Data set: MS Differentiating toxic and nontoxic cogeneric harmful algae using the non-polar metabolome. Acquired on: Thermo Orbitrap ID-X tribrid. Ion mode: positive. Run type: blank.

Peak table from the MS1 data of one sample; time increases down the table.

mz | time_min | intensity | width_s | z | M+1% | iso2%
860.272 | 6.45 | 7.7e4 | 3 | 1 | 62 | -
717.442 | 6.45 | 7.3e4 | 4 | 1 | 53 | 36
1052.855 | 6.45 | 5.5e4 | 4 | 1 | 71 | -
936.849 | 6.45 | 5.1e4 | 4 | - | - | -
659.483 | 6.46 | 5.0e5 | 4 | 1 | 43 | 8
416.373 | 6.46 | 4.2e5 | 60 | 1 | 27 | -
981.773 | 6.46 | 2.3e5 | 4 | 1 | 65 | 29
551.503 | 6.46 | 2.3e5 | 3 | 1 | 29 | -
1354.367 | 6.46 | 1.1e5 | 4 | 1 | 132 | -
406.329 | 6.46 | 8.5e4 | 19 | - | - | -
313.274 | 6.46 | 8.0e4 | 5 | 1 | 21 | -
1155.047 | 6.46 | 7.0e4 | 3 | 1 | 95 | -
795.458 | 6.46 | 6.1e4 | 2 | - | - | -
727.471 | 6.47 | 1.9e5 | 4 | 1 | 42 | 14
431.384 | 6.47 | 1.8e5 | 109 | - | - | -
646.598 | 6.47 | 1.0e5 | 4 | 1 | 55 | -
607.470 | 6.47 | 1.0e5 | 3 | - | - | -
614.572 | 6.47 | 6.8e4 | 4 | 1 | 41 | -
1381.378 | 6.47 | 6.4e4 | 3 | 1 | 88 | 87
931.433 | 6.47 | 5.6e4 | 4 | - | - | -
1100.029 | 6.48 | 3.6e5 | 3 | 1 | 96 | 34
532.526 | 6.48 | 3.5e5 | 2 | 1 | 19 | -
649.455 | 6.48 | 1.2e5 | 4 | 1 | 32 | -
709.515 | 6.48 | 7.5e4 | 7 | - | - | -
1078.047 | 6.48 | 7.4e4 | 2 | 1 | 63 | -
553.578 | 6.49 | 4.6e5 | 4 | 1 | 36 | 10
582.630 | 6.49 | 4.1e5 | 4 | 1 | 38 | 9
899.818 | 6.49 | 3.0e5 | 4 | 1 | 69 | 17
1105.178 | 6.49 | 2.0e5 | 3 | 1 | 84 | 35
567.594 | 6.49 | 1.7e5 | 4 | 1 | 35 | -
624.677 | 6.49 | 1.6e5 | 4 | 1 | 53 | -
406.280 | 6.49 | 1.6e5 | 18 | 1 | 27 | -
568.614 | 6.49 | 7.3e4 | 4 | - | - | -
847.879 | 6.49 | 6.1e4 | 3 | - | - | -
438.349 | 6.49 | 5.5e4 | 15 | - | - | -
1018.074 | 6.50 | 2.8e5 | 3 | 1 | 76 | 37
921.800 | 6.50 | 1.7e5 | 4 | 1 | 66 | -
1119.194 | 6.50 | 1.2e5 | 4 | 1 | 110 | 44
846.875 | 6.50 | 6.6e4 | 4 | - | - | -
173.448 | 6.51 | 9.2e4 | 6 | - | - | -
294.939 | 6.51 | 7.9e4 | 22 | - | - | -
1040.055 | 6.51 | 7.5e4 | 3 | 1 | 82 | -
848.770 | 6.51 | 6.1e4 | 5 | - | - | -
661.733 | 6.51 | 6.1e4 | 3 | 1 | 43 | -
693.564 | 6.52 | 1.7e5 | 6 | 1 | 53 | 15
926.744 | 6.52 | 1.2e5 | 3 | 1 | 47 | -
876.802 | 6.52 | 6.4e4 | 3 | 1 | 48 | -
804.817 | 6.52 | 5.3e4 | 4 | 1 | 50 | -
688.609 | 6.53 | 2.7e5 | 4 | 1 | 40 | -
680.703 | 6.53 | 1.8e5 | 3 | 1 | 46 | -
676.744 | 6.53 | 1.6e5 | 4 | 1 | 45 | -
804.692 | 6.53 | 1.1e5 | 4 | 1 | 64 | -
601.564 | 6.53 | 1.1e5 | 3 | - | - | -
580.614 | 6.53 | 1.0e5 | 4 | 1 | 56 | -
548.504 | 6.53 | 1.0e5 | 3 | 1 | 24 | -
625.644 | 6.53 | 6.3e4 | 14 | - | - | -
818.832 | 6.53 | 5.5e4 | 6 | - | - | -
848.719 | 6.53 | 3.4e5 | 4 | 1 | 56 | -
579.582 | 6.53 | 1.7e5 | 3 | 1 | 40 | -
557.538 | 6.53 | 1.3e5 | 4 | 1 | 46 | -
919.764 | 6.53 | 6.5e4 | 13 | - | - | -
704.640 | 6.53 | 6.1e4 | 4 | - | - | -
1373.337 | 6.54 | 1.2e5 | 4 | 1 | 133 | -
1396.414 | 6.55 | 1.4e5 | 4 | 1 | 120 | -
906.761 | 6.55 | 9.9e4 | 3 | 1 | 84 | -
1008.828 | 6.55 | 8.5e4 | 5 | - | - | -
1439.462 | 6.55 | 7.9e4 | 3 | 1 | 100 | 68
1389.312 | 6.55 | 5.4e4 | 2 | 1 | 118 | -
1395.393 | 6.56 | 3.9e5 | 4 | 1 | 130 | -
874.734 | 6.56 | 1.3e5 | 14 | 1 | 47 | -
1409.409 | 6.56 | 9.6e4 | 4 | 1 | 138 | -
173.448 | 6.56 | 7.8e4 | 5 | - | - | -
793.786 | 6.56 | 6.5e4 | 5 | - | - | -
1070.328 | 6.57 | 2.0e5 | 3 | 1 | 71 | 72
1052.855 | 6.57 | 8.9e4 | 4 | 1 | 79 | -
756.635 | 6.57 | 6.9e4 | 6 | 1 | 39 | -
817.806 | 6.57 | 5.6e4 | 3 | - | - | -
734.775 | 6.57 | 5.4e4 | 4 | 1 | 63 | -
803.844 | 6.58 | 6.6e4 | 4 | - | - | -
878.807 | 6.58 | 6.3e4 | 3 | 1 | 66 | -
783.575 | 6.60 | 9.6e4 | 65 | 1 | 56 | -
1235.361 | 6.62 | 2.2e5 | 3 | 1 | 86 | 56
1261.372 | 6.62 | 5.7e4 | 3 | 1 | 116 | 86
759.818 | 6.63 | 4.9e5 | 4 | 1 | 60 | 15
693.564 | 6.63 | 1.6e5 | 5 | 1 | 58 | -
1234.360 | 6.63 | 1.6e5 | 3 | - | - | -
648.677 | 6.63 | 5.8e4 | 6 | 1 | 33 | -
662.692 | 6.63 | 5.0e4 | 8 | - | - | -
688.609 | 6.64 | 2.6e5 | 5 | 1 | 42 | 14
965.805 | 6.64 | 8.2e4 | 4 | 1 | 34 | -
393.291 | 6.64 | 7.5e4 | 25 | - | - | -
581.634 | 6.64 | 7.4e4 | 3 | 1 | 35 | -
922.785 | 6.64 | 5.3e4 | 7 | - | - | -
804.692 | 6.65 | 2.0e5 | 4 | 1 | 49 | -
494.530 | 6.65 | 1.2e5 | 4 | 1 | 39 | -
1008.828 | 6.65 | 1.1e5 | 3 | 1 | 68 | 33
1428.386 | 6.65 | 1.1e5 | 4 | 1 | 138 | -
803.544 | 6.66 | 2.0e5 | 23 | - | - | -
830.708 | 6.66 | 7.8e4 | 13 | - | - | -
862.734 | 6.66 | 7.6e4 | 4 | 1 | 65 | -
1204.314 | 6.66 | 3.0e5 | 6 | - | - | -
1231.325 | 6.66 | 1.8e5 | 3 | 1 | 104 | 101
1246.341 | 6.66 | 7.0e4 | 3 | 1 | 95 | 58
1245.340 | 6.66 | 5.2e4 | 5 | - | - | -
1207.312 | 6.67 | 2.1e5 | 6 | - | - | -
607.527 | 6.67 | 8.4e4 | 4 | 1 | 45 | -
473.439 | 6.67 | 6.8e4 | 52 | - | - | -
520.436 | 6.68 | 8.3e4 | 13 | - | - | -
822.755 | 6.68 | 8.2e4 | 4 | - | - | -
602.572 | 6.68 | 7.0e4 | 4 | 1 | 45 | -
1469.413 | 6.69 | 3.4e5 | 3 | 1 | 127 | -
1512.480 | 6.69 | 9.8e4 | 2 | 1 | 111 | -
933.270 | 6.70 | 3.1e5 | 3 | 1 | 79 | 58
1205.314 | 6.70 | 3.0e5 | 6 | 1 | 91 | -
1483.428 | 6.70 | 1.3e5 | 3 | 1 | 121 | 91
1208.311 | 6.70 | 1.0e5 | 6 | 1 | 54 | 34
1447.356 | 6.70 | 9.6e4 | 3 | 1 | 120 | -
660.614 | 6.70 | 8.1e4 | 3 | 1 | 45 | -
1472.433 | 6.70 | 8.0e4 | 4 | 1 | 110 | 95
831.712 | 6.70 | 5.4e4 | 5 | - | - | -
397.415 | 6.71 | 1.4e5 | 10 | - | - | -
453.478 | 6.71 | 1.2e5 | 3 | - | - | -
778.590 | 6.71 | 1.1e5 | 14 | 1 | 58 | -
804.547 | 6.71 | 9.9e4 | 38 | 1 | 41 | -
425.447 | 6.71 | 8.5e4 | 4 | - | - | -
921.780 | 6.71 | 8.2e4 | 3 | - | - | -
628.551 | 6.71 | 6.7e4 | 5 | - | - | -
964.802 | 6.72 | 1.8e5 | 3 | 1 | 61 | -
947.286 | 6.72 | 5.5e4 | 4 | 1 | 71 | -
1069.278 | 6.72 | 5.4e4 | 3 | - | - | -
912.729 | 6.73 | 9.0e4 | 4 | 1 | 70 | -
637.635 | 6.73 | 7.5e4 | 3 | 1 | 51 | -
173.449 | 6.73 | 7.5e4 | 9 | - | - | -
352.357 | 6.73 | 5.2e4 | 15 | - | - | -
666.687 | 6.74 | 2.3e5 | 8 | 1 | 56 | 14
1144.347 | 6.74 | 2.0e5 | 3 | 1 | 113 | 85
435.322 | 6.74 | 1.2e5 | 38 | - | - | -
366.373 | 6.74 | 7.0e4 | 16 | - | - | -
1005.857 | 6.74 | 5.4e4 | 3 | - | - | -
1172.358 | 6.74 | 5.3e4 | 3 | 1 | 77 | -
818.708 | 6.74 | 5.2e4 | 4 | - | - | -
765.622 | 6.74 | 5.1e4 | 4 | - | - | -
394.301 | 6.75 | 1.5e5 | 68 | - | - | -
415.273 | 6.75 | 8.5e4 | 20 | - | - | -
760.666 | 6.75 | 7.4e4 | 4 | - | - | -
718.656 | 6.75 | 5.3e4 | 3 | - | - | -
1308.380 | 6.76 | 2.3e5 | 3 | 1 | 126 | -
226.951 | 6.76 | 2.0e5 | 6 | - | - | -
1502.405 | 6.76 | 1.2e5 | 3 | 1 | 116 | -
485.468 | 6.76 | 7.8e4 | 36 | - | - | -
1335.390 | 6.76 | 6.6e4 | 2 | 1 | 118 | 98
791.790 | 6.77 | 2.8e5 | 4 | 1 | 53 | 16
704.776 | 6.77 | 8.1e4 | 3 | 1 | 42 | -
920.776 | 6.78 | 1.7e5 | 4 | - | - | -
228.196 | 6.78 | 1.1e5 | 148 | - | - | -
1521.375 | 6.78 | 6.1e4 | 3 | 1 | 122 | -
1587.499 | 6.79 | 1.3e5 | 4 | 1 | 109 | 79
488.872 | 6.79 | 9.2e4 | 22 | - | - | -
1586.499 | 6.79 | 8.4e4 | 4 | - | - | -
966.263 | 6.79 | 5.6e4 | 3 | - | - | -
848.290 | 6.79 | 5.6e4 | 2 | - | - | -
1350.409 | 6.79 | 5.5e4 | 4 | 1 | 65 | -
647.459 | 6.79 | 4.6e5 | 4 | 1 | 38 | 13
846.293 | 6.79 | 8.6e4 | 3 | - | - | -
1320.360 | 6.79 | 6.3e4 | 3 | 1 | 100 | 70
352.898 | 6.79 | 5.9e4 | 19 | - | - | -
765.578 | 6.80 | 4.8e5 | 28 | 1 | 36 | -
1279.333 | 6.80 | 4.2e5 | 5 | 1 | 95 | 60
1543.431 | 6.80 | 3.1e5 | 4 | 1 | 120 | -
752.565 | 6.80 | 1.6e5 | 27 | - | - | -
1305.344 | 6.80 | 1.4e5 | 4 | 1 | 115 | 107
727.483 | 6.80 | 1.1e5 | 5 | 1 | 49 | -
530.527 | 6.80 | 9.1e4 | 3 | - | - | -
706.504 | 6.80 | 5.7e4 | 4 | - | - | -
1278.333 | 6.81 | 2.9e5 | 6 | - | - | -
1557.447 | 6.81 | 9.5e4 | 4 | 1 | 119 | -
664.457 | 6.81 | 7.0e4 | 27 | - | - | -
553.603 | 6.81 | 6.2e4 | 3 | - | - | -
552.583 | 6.81 | 5.4e4 | 3 | - | - | -
652.672 | 6.82 | 1.9e5 | 30 | - | - | -
722.527 | 6.82 | 1.8e5 | 6 | 1 | 49 | -
283.175 | 6.82 | 5.2e4 | 16 | - | - | -
1009.804 | 6.83 | 3.5e5 | 6 | 1 | 81 | -
534.561 | 6.83 | 1.6e5 | 4 | 1 | 36 | -
1576.424 | 6.83 | 1.6e5 | 3 | 1 | 134 | -
393.291 | 6.83 | 1.2e5 | 7 | - | - | -
891.477 | 6.83 | 1.2e5 | 4 | 1 | 56 | -
705.501 | 6.83 | 9.8e4 | 4 | - | - | -
388.342 | 6.83 | 9.6e4 | 7 | - | - | -
296.258 | 6.83 | 9.6e4 | 9 | - | - | -
352.321 | 6.83 | 9.0e4 | 7 | - | - | -
881.448 | 6.83 | 8.8e4 | 4 | 1 | 56 | -
635.681 | 6.83 | 5.9e4 | 4 | - | - | -
535.455 | 6.83 | 5.5e4 | 7 | - | - | -
279.159 | 6.84 | 5.2e5 | 23 | 1 | 23 | -
1021.305 | 6.84 | 5.0e5 | 3 | 1 | 88 | 60
755.502 | 6.84 | 4.1e5 | 4 | 1 | 38 | 9
338.342 | 6.84 | 3.6e5 | 70 | - | - | -
341.305 | 6.84 | 2.7e5 | 3 | 1 | 24 | -
680.480 | 6.84 | 2.7e5 | 19 | 1 | 46 | -
1284.053 | 6.84 | 2.3e5 | 2 | 1 | 59 | 31
1008.309 | 6.84 | 1.9e5 | 3 | 1 | 98 | 65
635.501 | 6.84 | 1.9e5 | 3 | 1 | 47 | -
1004.849 | 6.84 | 1.6e5 | 3 | 1 | 59 | -
658.579 | 6.84 | 1.2e5 | 3 | - | - | -
173.448 | 6.84 | 1.1e5 | 4 | - | - | -
419.316 | 6.84 | 1.1e5 | 23 | 1 | 36 | -
450.358 | 6.84 | 9.8e4 | 13 | - | - | -
1274.024 | 6.84 | 9.6e4 | 3 | 1 | 105 | -
798.588 | 6.84 | 9.6e4 | 3 | - | - | -
1352.040 | 6.84 | 9.4e4 | 3 | 1 | 78 | -
823.490 | 6.84 | 9.0e4 | 4 | - | - | -
167.034 | 6.84 | 8.9e4 | 17 | - | - | -
681.498 | 6.84 | 8.8e4 | 3 | - | - | -
447.347 | 6.84 | 8.8e4 | 5 | - | - | -
1410.411 | 6.84 | 8.1e4 | 3 | - | - | -
663.534 | 6.84 | 7.6e4 | 3 | - | - | -
1232.039 | 6.84 | 6.9e4 | 3 | 1 | 104 | -
1261.077 | 6.84 | 6.0e4 | 3 | - | - | -
512.504 | 6.84 | 6.0e4 | 2 | - | - | -
336.326 | 6.84 | 5.7e4 | 11 | - | - | -
378.249 | 6.84 | 5.7e4 | 3 | - | - | -
616.588 | 6.84 | 5.4e4 | 4 | - | - | -
907.847 | 6.84 | 5.4e4 | 7 | - | - | -
548.467 | 6.84 | 5.4e4 | 21 | - | - | -
1243.065 | 6.84 | 5.0e4 | 3 | - | - | -
1384.398 | 6.85 | 5.1e5 | 3 | 1 | 51 | 42
1382.398 | 6.85 | 3.9e5 | 3 | 1 | 89 | -
1156.092 | 6.85 | 2.6e5 | 3 | 1 | 88 | 29
677.486 | 6.85 | 2.5e5 | 4 | 1 | 41 | 50
361.222 | 6.85 | 2.5e5 | 4 | - | - | -
716.640 | 6.85 | 2.3e5 | 3 | 1 | 39 | -
1033.305 | 6.85 | 2.3e5 | 3 | 1 | 88 | 62
610.661 | 6.85 | 2.2e5 | 3 | 1 | 29 | -
1218.366 | 6.85 | 2.2e5 | 2 | 1 | 100 | 102
313.274 | 6.85 | 2.2e5 | 3 | - | - | -
663.454 | 6.85 | 2.1e5 | 15 | - | - | -
927.849 | 6.85 | 2.1e5 | 3 | 1 | 75 | -
721.595 | 6.85 | 2.0e5 | 4 | 1 | 39 | -
582.630 | 6.85 | 2.0e5 | 3 | 1 | 38 | -
876.750 | 6.85 | 1.7e5 | 3 | 1 | 43 | -
642.603 | 6.85 | 1.7e5 | 3 | 1 | 29 | -
581.609 | 6.85 | 1.6e5 | 3 | 1 | 46 | -
1134.110 | 6.85 | 1.6e5 | 2 | 1 | 99 | -
597.545 | 6.85 | 1.5e5 | 4 | 1 | 49 | -
745.474 | 6.85 | 1.5e5 | 4 | 1 | 45 | 36
1596.395 | 6.85 | 1.1e5 | 3 | 1 | 111 | -
470.436 | 6.85 | 9.8e4 | 3 | - | - | -
832.724 | 6.85 | 8.7e4 | 4 | 1 | 48 | -
1339.337 | 6.85 | 8.2e4 | 4 | 1 | 80 | 107
959.465 | 6.85 | 7.4e4 | 4 | - | - | -
846.864 | 6.85 | 7.2e4 | 6 | 1 | 65 | -
621.666 | 6.85 | 6.5e4 | 6 | - | - | -
698.666 | 6.85 | 6.3e4 | 3 | - | - | -
989.836 | 6.85 | 6.3e4 | 3 | 1 | 86 | -
784.666 | 6.85 | 6.3e4 | 4 | - | - | -
1342.011 | 6.85 | 6.0e4 | 3 | 1 | 86 | -
427.378 | 6.85 | 5.8e4 | 13 | - | - | -
704.505 | 6.85 | 5.3e4 | 3 | - | - | -
528.499 | 6.85 | 5.1e4 | 6 | - | - | -
664.708 | 6.86 | 3.7e5 | 6 | 1 | 42 | -
787.849 | 6.86 | 3.2e5 | 3 | 1 | 72 | 15
559.554 | 6.86 | 2.8e5 | 4 | 1 | 43 | -
1621.472 | 6.86 | 2.1e5 | 2 | - | - | -
565.567 | 6.86 | 1.5e5 | 27 | 1 | 37 | -
1011.811 | 6.86 | 1.1e5 | 4 | - | - | -
408.308 | 6.86 | 1.1e5 | 95 | - | - | -
813.461 | 6.86 | 1.1e5 | 3 | - | - | -
652.708 | 6.86 | 8.9e4 | 4 | - | - | -
674.630 | 6.86 | 5.9e4 | 4 | - | - | -
350.342 | 6.86 | 5.6e4 | 22 | - | - | -
949.436 | 6.86 | 5.5e4 | 3 | - | - | -
1409.410 | 6.86 | 5.5e4 | 3 | - | - | -
241.173 | 6.86 | 5.4e4 | 6 | - | - | -
1595.394 | 6.86 | 5.2e4 | 4 | - | - | -
585.569 | 6.86 | 5.1e4 | 6 | - | - | -
650.692 | 6.87 | 4.5e5 | 6 | 1 | 47 | 11
1617.450 | 6.87 | 3.3e5 | 3 | 1 | 100 | -
563.587 | 6.87 | 3.3e5 | 6 | 1 | 46 | -
1660.517 | 6.87 | 1.7e5 | 3 | 1 | 157 | -
656.583 | 6.87 | 1.2e5 | 7 | 1 | 52 | -
465.377 | 6.87 | 9.7e4 | 19 | - | - | -
1631.466 | 6.87 | 9.3e4 | 3 | 1 | 108 | -
534.452 | 6.87 | 8.8e4 | 98 | - | - | -
1599.393 | 6.87 | 8.8e4 | 2 | 1 | 81 | -
736.543 | 6.87 | 7.7e4 | 13 | - | - | -
280.264 | 6.87 | 6.9e4 | 11 | - | - | -
717.796 | 6.87 | 6.5e4 | 4 | - | - | -
658.541 | 6.87 | 6.0e4 | 9 | - | - | -
820.637 | 6.88 | 1.9e5 | 9 | 1 | 64 | 29
173.449 | 6.88 | 9.5e4 | 3 | - | - | -
776.822 | 6.88 | 7.0e4 | 3 | - | - | -
320.256 | 6.88 | 5.0e4 | 11 | - | - | -
1352.351 | 6.90 | 2.5e5 | 4 | 1 | 126 | -
1379.362 | 6.90 | 1.2e5 | 4 | 1 | 96 | -
1423.431 | 6.90 | 5.8e4 | 3 | 1 | 74 | 84
1394.378 | 6.91 | 7.5e4 | 3 | 1 | 78 | 81
906.848 | 6.91 | 7.5e4 | 4 | - | - | -
1040.282 | 6.91 | 7.2e4 | 3 | 1 | 86 | 76
624.629 | 6.91 | 6.4e4 | 5 | - | - | -
1650.442 | 6.91 | 7.6e4 | 3 | 1 | 125 | -
415.273 | 6.91 | 7.2e4 | 4 | - | - | -
684.650 | 6.91 | 7.1e4 | 4 | - | - | -
1734.536 | 6.92 | 8.3e4 | 3 | 1 | 164 | -
920.312 | 6.93 | 2.3e5 | 3 | 1 | 68 | 38
1691.469 | 6.93 | 1.7e5 | 3 | 1 | 157 | -
1671.413 | 6.93 | 9.1e4 | 3 | 1 | 90 | 62
1456.417 | 6.94 | 2.0e5 | 3 | 1 | 140 | -
1292.385 | 6.94 | 1.4e5 | 4 | 1 | 99 | -
1705.484 | 6.94 | 5.7e4 | 3 | 1 | 122 | -
1484.429 | 6.94 | 5.1e4 | 3 | 1 | 120 | 100
522.561 | 6.95 | 1.1e5 | 5 | 1 | 42 | -
158.081 | 6.95 | 5.0e4 | 17 | - | - | -
609.666 | 6.96 | 1.3e5 | 4 | - | - | -
685.436 | 6.96 | 7.7e4 | 12 | - | - | -
226.951 | 6.97 | 3.3e5 | 13 | - | - | -
623.681 | 6.97 | 1.1e5 | 3 | 1 | 25 | -
653.675 | 6.97 | 8.1e4 | 28 | - | - | -
1724.461 | 6.97 | 7.4e4 | 3 | - | - | -
356.909 | 6.97 | 5.5e4 | 12 | - | - | -
1095.323 | 6.98 | 4.1e5 | 3 | 1 | 87 | 67
1082.328 | 6.98 | 1.9e5 | 3 | 1 | 69 | 61
1107.323 | 6.98 | 1.5e5 | 3 | 1 | 103 | 72
1725.462 | 6.98 | 1.3e5 | 2 | 1 | 101 | 83
633.543 | 6.98 | 7.1e4 | 3 | - | - | -
614.819 | 6.98 | 6.0e4 | 12 | - | - | -
1453.381 | 6.99 | 6.6e4 | 4 | 1 | 114 | -
1124.375 | 6.99 | 6.4e4 | 3 | 1 | 106 | -
1426.371 | 7.00 | 2.1e5 | 4 | 1 | 138 | -
1780.503 | 7.01 | 6.8e4 | 3 | 1 | 111 | -
1766.489 | 7.02 | 2.0e5 | 3 | 1 | 112 | -
1765.488 | 7.02 | 1.2e5 | 3 | - | - | -
1808.555 | 7.02 | 6.9e4 | 3 | 1 | 171 | -
819.821 | 7.03 | 4.2e5 | 4 | 1 | 49 | 13
1530.436 | 7.03 | 1.8e5 | 3 | 1 | 149 | -
1558.448 | 7.03 | 8.1e4 | 2 | 1 | 79 | 74
1745.432 | 7.03 | 5.9e4 | 4 | 1 | 93 | -
708.734 | 7.04 | 1.3e5 | 3 | 1 | 40 | -
1115.300 | 7.04 | 1.0e5 | 3 | 1 | 62 | 47
722.750 | 7.04 | 1.0e5 | 3 | 1 | 55 | -
1114.299 | 7.04 | 8.2e4 | 4 | - | - | -
621.629 | 7.04 | 8.2e4 | 4 | 1 | 46 | -
1557.448 | 7.04 | 5.2e4 | 2 | - | - | -
1366.403 | 7.04 | 1.3e5 | 3 | 1 | 132 | 105
1487.374 | 7.04 | 7.2e4 | 3 | 1 | 61 | 61
1799.479 | 7.04 | 6.4e4 | 3 | 1 | 144 | -
994.330 | 7.06 | 2.4e5 | 3 | 1 | 92 | 59
815.881 | 7.06 | 9.4e4 | 6 | 1 | 83 | -
888.911 | 7.06 | 5.4e4 | 7 | 1 | 66 | -
1839.506 | 7.07 | 1.0e5 | 3 | 1 | 127 | -
902.927 | 7.07 | 5.5e4 | 2 | - | - | -
633.543 | 7.08 | 1.1e5 | 4 | 1 | 59 | -
628.588 | 7.09 | 1.5e5 | 3 | 1 | 32 | -
1198.394 | 7.09 | 9.3e4 | 3 | 1 | 108 | 98
393.291 | 7.09 | 8.8e4 | 7 | - | - | -
1883.575 | 7.09 | 8.4e4 | 3 | 1 | 141 | -
1845.503 | 7.09 | 5.1e4 | 4 | 1 | 70 | -
1156.347 | 7.10 | 2.5e5 | 3 | 1 | 99 | 70
1500.389 | 7.10 | 1.5e5 | 4 | 1 | 126 | -
1181.342 | 7.10 | 1.4e5 | 4 | 1 | 105 | -
1169.342 | 7.11 | 3.9e5 | 4 | 1 | 108 | 107
339.345 | 7.11 | 9.6e4 | 58 | - | - | -
909.479 | 7.11 | 7.7e4 | 4 | 1 | 62 | -
290.269 | 7.11 | 7.0e4 | 17 | - | - | -
1856.520 | 7.11 | 6.8e4 | 4 | 1 | 81 | 32
558.558 | 7.11 | 5.8e4 | 4 | - | - | -
1572.467 | 7.11 | 5.7e4 | 4 | - | - | -
1528.401 | 7.11 | 5.3e4 | 4 | 1 | 81 | 78
580.614 | 7.11 | 5.2e4 | 4 | - | - | -
783.534 | 7.12 | 2.9e5 | 4 | 1 | 45 | 10
1267.172 | 7.12 | 2.4e5 | 3 | 1 | 91 | 41
1604.455 | 7.12 | 2.2e5 | 3 | 1 | 133 | -
919.508 | 7.12 | 1.5e5 | 3 | 1 | 48 | -
1873.499 | 7.12 | 8.0e4 | 3 | 1 | 92 | -
625.577 | 7.12 | 7.5e4 | 3 | - | - | -
1877.495 | 7.12 | 6.8e4 | 2 | - | - | -
444.405 | 7.12 | 6.3e4 | 6 | - | - | -
1045.454 | 7.12 | 5.4e4 | 4 | - | - | -
565.603 | 7.13 | 5.0e5 | 4 | 1 | 41 | 10
847.853 | 7.13 | 4.3e5 | 4 | 1 | 62 | 20
607.566 | 7.13 | 4.2e5 | 3 | 1 | 63 | -
1037.836 | 7.13 | 3.4e5 | 4 | 1 | 75 | 32
341.305 | 7.13 | 1.4e5 | 3 | 1 | 25 | -
663.533 | 7.13 | 1.3e5 | 4 | 1 | 42 | -
705.517 | 7.13 | 1.2e5 | 4 | 1 | 48 | 39
1440.422 | 7.13 | 1.1e5 | 3 | 1 | 124 | -
773.505 | 7.13 | 9.3e4 | 4 | 1 | 50 | -
987.495 | 7.13 | 7.5e4 | 4 | - | - | -
841.492 | 7.13 | 6.0e4 | 3 | - | - | -
383.204 | 7.14 | 2.1e5 | 115 | - | - | -
462.343 | 7.14 | 1.0e5 | 9 | - | - | -
670.635 | 7.14 | 1.0e5 | 3 | - | - | -
1189.318 | 7.14 | 8.5e4 | 4 | 1 | 104 | 67
851.521 | 7.14 | 6.4e4 | 3 | - | - | -
344.228 | 7.14 | 5.7e4 | 18 | - | - | -
587.585 | 7.14 | 5.6e4 | 4 | - | - | -
818.869 | 7.14 | 5.5e4 | 3 | 1 | 58 | -
712.682 | 7.14 | 5.5e4 | 6 | - | - | -
726.697 | 7.14 | 5.3e4 | 2 | - | - | -
1886.514 | 7.15 | 4.3e5 | 3 | 1 | 177 | -
